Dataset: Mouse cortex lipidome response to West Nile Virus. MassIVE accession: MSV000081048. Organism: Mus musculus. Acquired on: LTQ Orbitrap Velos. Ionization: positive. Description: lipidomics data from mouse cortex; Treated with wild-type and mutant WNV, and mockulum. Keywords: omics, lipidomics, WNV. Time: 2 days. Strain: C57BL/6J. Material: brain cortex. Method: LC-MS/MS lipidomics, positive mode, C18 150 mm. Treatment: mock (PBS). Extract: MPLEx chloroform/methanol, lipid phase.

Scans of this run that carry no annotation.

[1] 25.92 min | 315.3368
187.0842 23
203.1899 13
207.1346 19
227.2005 16
241.1444 45
255.1919 29
268.9983 44
270.2624 44
273.1856 18
297.2336 100

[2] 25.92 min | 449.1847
294.3154 100
295.3188 45

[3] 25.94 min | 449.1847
146.9998 7
242.9152 100
294.2623 17
295.2891 95
393.1976 5
417.1977 29
431.2344 9

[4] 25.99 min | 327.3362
98.9842 100
101.0307 26
233.0339 34
251.0446 31
294.0688 26

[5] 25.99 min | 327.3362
89.1240 7
111.0249 4
175.0541 6
217.1867 4
251.0443 100
267.2880 9
281.2748 65
284.9938 5
299.2809 6
309.3065 17

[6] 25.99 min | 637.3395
165.0311 15
241.0623 8
297.1250 13
353.1876 100
525.1508 3
525.2210 25
581.1954 5
581.2823 93
637.3425 87

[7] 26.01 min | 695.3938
184.0745 3
353.1870 17
525.2114 5
581.2792 41
637.3412 100
695.3921 13

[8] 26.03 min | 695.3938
637.3379 100

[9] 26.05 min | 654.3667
315.9975 39
556.6056 29
567.2440 31
593.2417 90
594.1678 35
598.3700 36
611.6462 38
636.5182 100
637.4618 32
638.1982 36

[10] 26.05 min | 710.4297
353.1871 21
525.2137 5
569.4225 4
581.2776 41
637.3405 100
710.4341 9

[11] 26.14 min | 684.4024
353.1873 8
354.1908 15
355.1935 10
359.0283 5
527.2232 4
543.4042 9
582.2822 13
583.2855 38
638.3442 12
639.3473 100

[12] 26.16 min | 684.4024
429.0909 11
543.4268 14
628.3315 4
638.4071 14
639.3830 100

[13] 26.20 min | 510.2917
167.9793 49
449.2391 100
467.2487 4
510.2914 58

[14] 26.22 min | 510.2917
167.9742 9
447.2664 4
449.2304 100
465.3245 12
492.5397 6
493.4870 8

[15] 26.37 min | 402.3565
174.1022 60
269.2464 100
283.2932 7
311.3139 9
357.3117 8
384.2847 23
385.2892 5

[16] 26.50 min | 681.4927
117.0904 6
131.0706 4
133.0857 48
177.1117 13
327.2256 20
377.2420 100
540.3700 5
681.4984 6

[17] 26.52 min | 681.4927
293.1099 3
377.2001 100
583.5023 10
594.5558 3
596.0020 5
635.4634 4
638.5455 8
663.3975 30
664.3702 3
673.0790 10

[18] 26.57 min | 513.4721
230.1115 100
327.2298 3
437.4813 4
450.3762 6
468.4319 9
495.3714 15
496.6065 4

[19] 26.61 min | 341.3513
109.1313 19
193.1403 20
267.2202 65
269.1776 45
285.2906 44
295.2499 29
310.2303 22
313.3243 41
323.2663 100
324.7894 53

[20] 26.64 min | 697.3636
117.0909 5
120.9658 20
184.0735 5
246.0913 4
342.8907 4
525.1859 4
577.5180 77
599.5005 85
637.3045 100
638.3102 10

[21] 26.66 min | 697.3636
441.3118 6
577.5854 18
599.5645 100
615.5092 3
637.2487 21
638.3485 6
653.4081 4
679.1035 6
680.4003 3
689.5423 4

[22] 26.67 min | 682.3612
327.2263 14
328.2285 7
353.1863 13
354.1917 15
377.2428 21
378.2455 29
526.1771 8
582.2303 15
582.3037 9
638.2960 100

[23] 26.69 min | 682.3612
289.1314 17
377.4149 26
378.3304 49
443.2804 17
560.4313 10
598.4592 12
624.4413 12
637.7329 28
638.4921 100
665.3406 20

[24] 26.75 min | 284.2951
164.1690 4
185.1604 4
199.1476 5
213.1935 4
247.2354 5
248.2185 55
249.1869 42
265.2844 4
266.2242 100
267.2089 89

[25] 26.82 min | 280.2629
109.1182 38
163.0422 44
189.0416 27
210.1655 54
245.1774 100
263.2256 74

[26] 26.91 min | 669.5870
230.2272 44
387.1304 36
549.4205 35
571.5806 72
581.3677 31
597.6110 35
611.2263 100
613.4120 31
626.3868 35
651.6005 85

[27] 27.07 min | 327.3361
175.0505 9
251.0351 100
253.2327 25
267.1358 19
271.3211 22
281.2151 63
282.2541 12
284.9937 13
309.1151 37
310.3668 11

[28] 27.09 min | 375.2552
170.1284 16
172.1423 3
206.0028 29
292.1330 49
358.1873 100
375.2547 40

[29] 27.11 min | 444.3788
207.1259 27
321.3532 34
326.2604 80
371.7210 27
373.3944 27
381.2691 48
384.2495 41
399.3989 100
426.2132 63
427.1866 55

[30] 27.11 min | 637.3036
393.0850 4
525.1790 11
581.2408 51
637.3032 100

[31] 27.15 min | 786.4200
221.0702 16
239.0866 13
341.3192 4
457.4096 4
548.2985 61
645.4754 7
743.4998 14
768.4244 100
769.5244 22

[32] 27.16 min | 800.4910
124.0755 43
184.0730 37
204.0574 21
221.0834 100
233.0836 20
341.3048 31
395.3152 37
562.3492 26
659.4172 35
739.3839 65

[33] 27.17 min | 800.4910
221.0307 8
239.0435 6
562.3736 71
579.4496 6
659.5322 4
677.3917 4
713.4033 4
757.3926 6
782.4451 100
783.4980 7

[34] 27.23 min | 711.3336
473.2228 44
612.7753 77
613.6158 70
626.1104 37
627.1635 52
628.4679 67
653.1486 80
675.3875 36
692.6024 58
693.5852 100

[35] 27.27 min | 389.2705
170.0502 11
206.0266 27
306.1886 47
372.2457 100

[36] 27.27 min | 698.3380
99.0262 12
329.0971 18
330.0997 13
409.0623 17
410.0654 14
541.1568 27
542.1594 68
597.2180 21
598.2224 100
654.2847 30

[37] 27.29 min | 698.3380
578.6109 4
600.5261 15
601.6954 7
653.3360 10
654.3115 100
655.0654 3
681.5500 7

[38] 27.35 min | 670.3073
227.2017 82
325.2572 54
392.9974 49
552.0615 68
573.6980 49
612.7341 100
627.1611 80
637.5692 96
638.4258 53
652.9339 51

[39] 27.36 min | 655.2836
329.0964 5
330.1000 7
331.0927 9
410.0666 6
411.0618 9
542.1600 14
543.1582 52
598.2221 15
599.2209 100
655.2850 46

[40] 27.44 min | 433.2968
98.9841 56
178.0415 4
204.0569 4
208.9527 12
210.9499 15
233.0838 20
334.2288 6
415.2870 47
416.2713 5
433.2975 100

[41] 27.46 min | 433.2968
210.9886 5
233.0693 6
318.9001 5
320.9327 31
322.9042 23
415.3445 100
416.4061 5

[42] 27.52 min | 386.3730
97.0646 58
109.0651 61
112.9839 42
128.9537 82
152.8687 48
206.0721 60
325.3321 42
330.2139 79
364.4146 42
368.3405 100

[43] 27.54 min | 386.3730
207.9863 21
256.0817 27
312.2393 17
326.2575 36
328.2763 25
330.2407 72
341.2943 65
351.2013 21
368.3059 100
369.2288 66

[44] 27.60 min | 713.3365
300.9590 30
461.0180 43
614.6562 71
615.6860 100
627.9812 54
629.0590 51
653.5927 36
654.7534 47
670.4386 67
695.3146 52

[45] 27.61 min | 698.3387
120.9661 6
191.1428 5
329.0971 5
541.1569 34
577.5189 9
578.5202 8
597.2197 100
599.5032 6
600.5084 5
653.2813 76

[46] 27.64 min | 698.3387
557.5334 4
577.6025 4
599.5457 65
600.5655 30
653.2808 100
653.9894 4
654.6000 4
680.3463 5

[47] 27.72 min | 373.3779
187.1366 35
205.1884 23
261.2995 20
275.1294 15
313.2491 16
315.2204 26
327.2150 25
328.1981 51
355.3355 100
357.2674 26

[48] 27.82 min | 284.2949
150.0765 4
164.2127 4
199.1274 3
227.2371 3
247.2149 5
248.2116 56
249.2214 37
265.2813 3
266.2413 100
267.2178 65

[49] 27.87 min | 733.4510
109.1178 5
184.0731 100
185.0764 12
191.1430 15
258.9558 5
283.9330 4
316.0100 5
326.8816 4
502.6147 5
508.0121 5

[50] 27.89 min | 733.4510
184.0369 93
384.2579 38
547.7060 44
648.5900 30
661.2244 30
690.6693 31
698.4736 27
714.6129 27
715.6414 43
716.5410 100

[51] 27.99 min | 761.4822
135.0802 6
151.0752 17
184.0730 100
185.0768 11
191.1427 52
207.1376 14

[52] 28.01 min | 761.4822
183.9628 12
207.1371 7
410.1051 7
548.1561 8
604.3687 9
660.4600 10
698.4095 81
715.7943 6
716.4535 100
743.5347 7

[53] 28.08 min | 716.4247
207.0537 41
410.1326 100
438.3577 7
531.5322 10
548.2934 32
604.3752 12
631.4046 7
660.3890 32
697.5698 8
698.4813 22

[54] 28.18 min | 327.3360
174.9868 7
213.1648 5
245.1219 6
250.9152 100
253.2427 7
265.2602 5
267.1252 6
281.2019 38
299.1782 6
309.1935 28

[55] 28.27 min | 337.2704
94.9100 5
95.0855 8
109.1011 6
118.0215 4
128.9531 8
149.0054 4
151.1485 4
170.1783 4
337.2729 100

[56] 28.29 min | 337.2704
136.9754 9
277.2469 15
279.1346 31
287.3095 9
292.2700 12
295.1837 6
301.3313 11
309.3022 12
319.3200 100
320.3049 12

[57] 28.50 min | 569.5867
128.9537 9
130.1592 4
145.0476 4
191.0948 3
281.9520 4
284.2943 49
285.2979 100
286.3009 41
411.4878 3
416.9047 3

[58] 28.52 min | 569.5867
284.2402 56
285.2323 100
286.2322 50

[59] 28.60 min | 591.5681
306.2238 15
307.2708 36
308.2224 44
341.2990 10
505.8739 18
519.9675 13
528.8892 10
573.4725 100
574.4356 58
582.4203 11

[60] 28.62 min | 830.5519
183.9890 15
362.1907 4
496.3248 16
634.4819 5
771.4670 11
794.5702 10
812.5654 100
830.5605 32

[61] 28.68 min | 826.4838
184.0731 100
220.0520 3
303.1258 7
505.3073 4
643.4227 15
684.3417 6
750.3894 4
767.4156 30

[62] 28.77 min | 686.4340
304.2056 15
403.2388 20
501.2995 13
545.4863 100
600.8201 31
623.5333 88
624.8251 17
626.7940 14
642.5499 21
668.5732 54

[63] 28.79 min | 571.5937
127.0418 25
355.2298 25
415.4986 19
486.1662 55
511.3397 20
515.1016 34
537.5812 25
548.8010 20
553.4097 100
554.4286 39

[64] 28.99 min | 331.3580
98.9841 100
108.0444 47
128.9532 59
203.1069 22
225.7885 11
237.8067 9
240.2700 13
259.8650 9

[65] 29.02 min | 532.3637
128.9530 11
218.9673 5
269.9656 5
305.7767 5
370.0418 5
375.1708 47
431.2348 66
471.2817 14
487.2969 39
489.2951 100

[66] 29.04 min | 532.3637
431.3256 18
447.1498 4
471.2885 28
487.2741 100
488.1725 5
489.2797 26
513.3212 4
514.4112 19
515.4471 15

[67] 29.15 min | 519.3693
362.1870 78
418.2495 100
474.3125 44

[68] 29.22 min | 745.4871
191.0656 58
410.1746 19
532.2047 32
554.3581 21
555.3652 40
588.2021 33
644.4407 100
647.6021 19
700.4207 88
745.4930 33

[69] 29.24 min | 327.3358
174.9562 9
215.0834 5
250.9445 100
253.0481 8
267.1342 10
268.2755 8
269.2487 6
281.2414 21
309.1950 33
310.3064 17

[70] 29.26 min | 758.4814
133.0870 8
149.0442 24
184.0729 100
221.0834 11
225.0422 11
227.1999 34
255.2315 36
281.0501 18
299.0615 17
359.0269 17

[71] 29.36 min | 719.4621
191.1319 13
282.1005 4
463.2780 12
534.3221 5
578.7137 8
621.5496 37
646.4524 16
664.2096 3
701.4504 21
702.4323 100

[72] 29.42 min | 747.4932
191.1441 6
463.2358 7
645.5603 6
646.4320 9
649.5458 100
701.3571 8
702.3580 17
728.9150 4
729.6436 9
747.5029 66

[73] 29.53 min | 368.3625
308.2485 15
309.3586 28
310.2060 20
323.1801 26
326.3513 19
327.1468 52
333.2413 12
338.1761 12
350.3735 96
351.3256 100

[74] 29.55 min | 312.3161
275.2219 6
277.2823 42
294.3585 6
295.2907 100

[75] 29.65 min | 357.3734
113.1352 13
115.0409 24
133.0515 17
209.0462 8
227.1507 16
245.2401 100
247.1992 9
312.3612 15
313.1884 10
339.2824 53

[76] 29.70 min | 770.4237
206.0309 4
223.0282 11
548.3606 20
629.4286 17
647.4731 10
727.4160 100
753.4393 6

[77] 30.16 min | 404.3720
128.9529 11
137.0183 40
138.0217 8
206.0734 7
207.0758 7
321.2180 10
329.2420 21
330.2456 100
387.2647 19
404.3760 11

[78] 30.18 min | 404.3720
136.9288 11
321.1895 9
329.2665 20
330.2109 100
341.1894 7
344.2262 5
359.3584 7
369.3342 3
386.3844 15
387.2690 32

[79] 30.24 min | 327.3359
133.1246 5
174.9377 9
239.1743 5
250.9203 100
267.3366 5
281.2303 31
285.2132 3
286.2288 3
309.2781 22
310.3040 8

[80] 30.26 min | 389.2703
170.0381 11
186.1746 3
206.0165 26
306.1834 45
372.2268 100
389.2711 36

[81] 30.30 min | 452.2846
324.1549 16
364.2830 16
392.3846 17
394.2953 40
398.4782 33
407.3408 94
416.3934 28
420.3064 25
434.3628 100
435.4106 32

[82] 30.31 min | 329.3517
91.9677 4
98.9841 100
122.9256 4
128.9532 11
186.9123 6
187.1117 7
195.0361 8
206.9904 4
275.9655 4
280.8951 4

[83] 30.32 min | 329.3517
137.0406 6
175.0695 6
250.9057 42
252.9487 100
255.0555 6
268.2594 9
269.1387 6
284.1746 13
311.2589 15
312.2891 7

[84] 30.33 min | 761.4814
184.0728 100
185.0765 11
219.1737 11

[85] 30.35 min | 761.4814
184.0615 34
185.0653 6
202.9879 6
219.0516 100
576.2465 7
632.4506 8
687.5764 9
688.4711 15
743.9263 20
744.5969 25

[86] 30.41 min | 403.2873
170.0898 10
206.0604 27
264.3005 5
320.2288 56
329.2901 15
386.3161 100

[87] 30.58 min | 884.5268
184.0729 94
323.7190 4
341.3049 36
465.2328 11
465.3564 4
496.5464 5
513.2342 14
699.5140 6
797.5043 100
866.4547 4

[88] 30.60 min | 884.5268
508.2853 7
663.6591 5
681.6543 10
688.6053 6
699.5215 25
797.5648 100
825.5978 7
848.6683 8
866.5684 72
867.6375 5

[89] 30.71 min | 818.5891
183.9887 8
633.7281 28
677.5266 32
695.4762 8
731.5479 10
775.4546 50
782.6177 15
800.4972 100
801.6528 17
818.5829 37

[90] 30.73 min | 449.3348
180.0385 8
206.0542 6
207.0562 4
208.0590 4
224.0651 4
235.0805 37
350.2418 8
431.2999 100
432.2863 9

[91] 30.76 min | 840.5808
95.0855 11
120.9660 21
167.9803 6
184.0730 100
207.9977 67
294.3112 5
341.3044 13
633.5826 8
655.5727 6
699.5134 8

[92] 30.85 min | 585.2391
341.2678 25
472.1310 14
521.5093 100
522.4929 55
539.5843 28
540.5814 22
566.3646 16
567.4343 48
568.3881 41
576.7346 34

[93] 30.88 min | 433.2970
98.9841 65
178.0415 5
204.0572 5
208.9527 13
210.9498 17
233.0835 22
334.2289 5
415.2868 49
416.2711 5
433.2974 100

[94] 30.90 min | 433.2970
210.8836 5
233.0666 6
318.9154 4
320.9063 26
322.8753 24
415.2950 100
416.2485 6

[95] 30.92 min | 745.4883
203.1113 5
219.1128 100
560.3411 6
647.5327 11
672.3560 22
689.3948 7
726.9623 7
727.7332 18
728.5582 44

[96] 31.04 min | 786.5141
225.1376 8
433.3686 6
562.4449 26
564.4263 4
645.4517 13
663.5858 17
742.5134 7
743.5100 100
768.7831 5
769.4833 6

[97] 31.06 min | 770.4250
206.0187 4
222.9952 11
341.3052 4
548.3275 18
629.4977 18
647.5114 10
727.4020 100
728.1022 3
753.4312 6

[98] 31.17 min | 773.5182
225.0226 8
548.3920 5
549.4069 14
632.4502 18
650.4938 12
675.6478 5
729.3453 10
730.4993 100
731.4910 4
756.5818 24

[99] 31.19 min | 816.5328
631.6873 8
639.5884 9
657.7759 5
675.5983 33
729.4854 10
737.5605 9
773.5751 7
780.6321 20
798.6400 100
799.6866 7

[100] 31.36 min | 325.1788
163.1090 7
165.1181 9
170.1629 7
198.2198 10
213.1853 10
254.2387 7
269.1777 10
283.2146 7
307.2450 100
308.2957 74

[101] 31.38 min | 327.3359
97.1010 6
98.9840 100
109.1004 5
128.9536 7
164.9204 14
174.9915 33
230.7899 5
233.0364 9
251.0461 7
327.3389 21

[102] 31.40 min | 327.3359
175.0313 9
177.1563 4
211.2026 5
250.9601 100
267.1740 8
272.0118 5
281.2739 29
290.8508 5
309.2545 17
310.3102 4

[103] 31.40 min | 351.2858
109.1008 2
116.9100 1
123.1169 1
128.9532 3
216.0845 1
235.9674 1
274.3104 1
316.3089 2
334.3176 3
351.2866 100

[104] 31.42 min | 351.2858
139.1127 14
143.1386 11
147.0858 19
159.0914 14
207.2339 17
247.1713 32
263.3106 19
270.0593 9
316.2849 16
333.3381 100

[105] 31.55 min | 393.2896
113.1034 47
114.0773 24
149.0091 63
149.9142 74
150.9732 39
262.2597 16
279.2130 23
280.1956 76
281.1576 100
375.2923 34

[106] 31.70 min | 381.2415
220.1544 20
269.1615 13
291.3166 49
323.1042 56
327.3008 18
363.4324 100
372.1536 13

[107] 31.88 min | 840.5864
207.9455 13
655.5834 62
699.5504 33
740.5680 19
742.6478 9
781.5223 19
797.5422 12
804.6256 22
822.5963 100
840.5914 44

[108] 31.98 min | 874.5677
689.6921 100
787.5308 48
814.5425 15
815.7794 16
816.5795 16
820.5902 13
831.8254 23
838.5125 13
856.6677 90
857.6842 25

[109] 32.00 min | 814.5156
341.2332 11
517.4462 10
629.5470 15
655.6480 47
673.5454 100
727.4915 28
755.1533 10
771.5620 32
778.5449 12
796.5656 57

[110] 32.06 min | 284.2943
248.2278 55
249.2349 13
266.2408 100
267.2642 28

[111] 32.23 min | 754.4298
223.0365 13
363.1502 14
443.0953 15
448.3483 16
532.3289 13
631.4734 63
655.5549 10
711.4163 100
736.5068 17
737.4570 13

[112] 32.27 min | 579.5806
267.2829 8
282.2358 100
298.3404 61
447.2854 4
465.4921 3
516.3391 7
521.3759 5
561.4967 32
562.5374 7
570.3825 4

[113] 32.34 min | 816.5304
184.0731 100
185.0768 4
299.1998 8
310.3106 5
341.3044 37
395.3152 16
633.5060 9
639.4995 4
657.5093 7
675.5195 7

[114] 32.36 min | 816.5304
184.0566 7
513.2976 9
639.7346 6
657.5919 6
675.5525 45
729.4126 36
757.6300 24
773.4340 11
780.5359 15
798.6040 100

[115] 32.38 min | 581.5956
284.2910 55
298.3349 43
371.0357 100
419.2829 5
440.4348 5
509.4738 7
525.2079 54
526.2079 11
563.4580 30
564.3889 12

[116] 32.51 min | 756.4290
222.9982 15
533.4318 21
614.5149 12
632.4581 77
633.4858 12
697.5267 12
712.4240 100
713.3937 21
737.5546 18
738.4786 18

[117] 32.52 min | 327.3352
98.9840 100
164.9202 49
215.0695 70
233.0354 35
256.2622 61
257.2675 29

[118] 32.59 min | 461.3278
206.0331 6
208.0222 8
233.1002 3
322.2951 36
360.2767 9
378.2710 25
443.3585 86
444.2942 100
444.9662 6
461.3293 45
